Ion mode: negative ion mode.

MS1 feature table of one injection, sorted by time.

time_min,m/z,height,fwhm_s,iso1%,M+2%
2.70,421.133,3.0e1,2,-,-
2.70,423.023,1.0e1,2,-,-
2.71,218.100,3.6e1,4,-,-
2.71,116.930,1.9e1,3,-,-
2.71,692.184,5.1e0,4,-,-
2.72,183.015,1.7e1,9,-,-
2.73,206.978,9.1e0,7,-,-
2.73,134.864,5.1e0,4,-,-
2.75,468.079,6.4e0,2,-,-
2.75,161.046,3.0e0,3,-,-
2.76,116.926,1.4e1,7,-,-
2.77,103.918,7.2e0,4,-,-
2.77,100.934,5.1e0,7,-,-
2.78,116.931,2.1e1,6,-,-
2.79,722.224,1.7e1,4,-,-
2.81,103.922,1.0e1,5,-,-
2.82,161.079,2.5e1,2,-,-
2.82,520.952,8.4e0,4,-,-
2.83,385.945,1.5e1,2,-,-
2.84,451.053,2.5e1,4,-,-
2.84,611.137,1.9e1,5,-,-
2.85,791.089,1.6e1,2,-,-
2.87,414.093,3.6e1,3,-,-
2.88,183.018,1.7e1,4,-,-
2.88,406.033,1.1e1,5,-,-
2.88,100.935,3.0e0,5,-,-
2.89,134.988,6.5e0,8,-,-
2.89,423.005,3.0e0,4,-,-
2.91,162.986,8.6e0,3,-,-
2.91,477.894,2.0e0,5,-,-
2.92,101.942,4.1e0,5,-,-
2.92,499.170,3.9e0,3,-,-
2.93,272.095,3.0e0,4,-,-
2.93,178.978,6.8e0,5,-,-
2.93,207.028,6.2e0,3,-,-
2.93,401.811,3.0e0,4,-,-
2.93,158.940,2.0e0,3,-,-
2.93,790.018,2.0e0,4,-,-
2.94,112.989,8.1e0,7,-,-
2.94,115.923,4.1e0,5,-,-
2.94,128.931,3.0e0,5,-,-
2.96,103.920,1.1e1,14,-,-
2.96,783.101,7.1e0,2,-,-
2.96,217.859,4.1e0,6,-,-
2.98,359.021,5.1e0,5,-,-
2.99,158.975,2.9e1,3,-,-
2.99,203.971,1.3e1,5,-,-
2.99,173.871,5.1e0,6,-,-
2.99,138.008,2.0e0,3,-,-
3.00,112.985,3.0e0,7,-,-
3.01,176.843,5.5e0,6,-,-
3.03,121.030,4.1e0,4,-,-
3.03,125.877,3.0e0,3,-,-
3.04,183.016,1.5e1,7,-,-
3.04,517.173,7.1e0,4,-,-
3.05,358.029,2.6e1,10,-,-
3.05,726.153,2.0e0,4,-,-
3.07,115.920,6.1e0,4,-,-
3.09,159.891,6.1e0,3,-,-
3.09,174.883,7.1e0,7,-,-
3.10,134.986,8.1e0,11,-,-
3.10,118.994,5.7e0,10,-,-
3.11,116.929,2.3e1,13,-,-
3.11,206.976,1.3e1,5,-,-
3.11,186.887,3.0e0,3,-,-
3.12,307.073,5.1e0,5,-,-
3.13,102.948,2.1e1,16,-,-
3.13,146.938,1.2e1,5,-,-
3.13,352.851,5.1e0,3,-,-
3.15,112.982,7.1e0,3,-,-
3.15,178.975,5.7e0,4,-,-
3.16,173.867,7.1e0,4,-,-
3.16,158.936,5.2e0,4,-,-
3.17,115.919,8.6e0,4,-,-
3.17,103.923,8.1e0,6,-,-
3.17,757.273,3.0e0,5,-,-
3.18,128.932,4.1e0,5,-,-
3.19,162.985,9.1e0,6,-,-
3.20,605.167,1.6e1,3,-,-
3.21,145.931,8.7e0,4,-,-
3.21,153.017,6.1e0,4,-,-
3.22,206.973,8.1e0,4,-,-
3.22,117.931,6.1e0,5,-,-
3.23,371.097,4.1e1,5,-,-
3.26,429.142,2.7e1,3,-,-
3.26,514.149,2.2e1,4,-,-
3.27,103.919,9.2e0,4,-,-
3.28,102.951,1.8e1,7,-,-
3.28,174.869,6.1e0,4,-,-
3.29,121.027,4.1e0,4,-,-
3.30,115.918,7.1e0,3,-,-
3.30,156.899,3.0e0,7,-,-
3.31,116.931,1.9e1,6,-,-
3.31,118.995,5.1e0,8,-,-
3.31,389.130,1.5e1,3,-,-
3.31,217.855,3.0e0,4,-,-
3.32,117.928,5.1e0,5,-,-
3.34,784.159,2.2e1,4,-,-
3.34,183.023,7.9e0,5,-,-
3.35,103.922,1.3e1,3,-,-
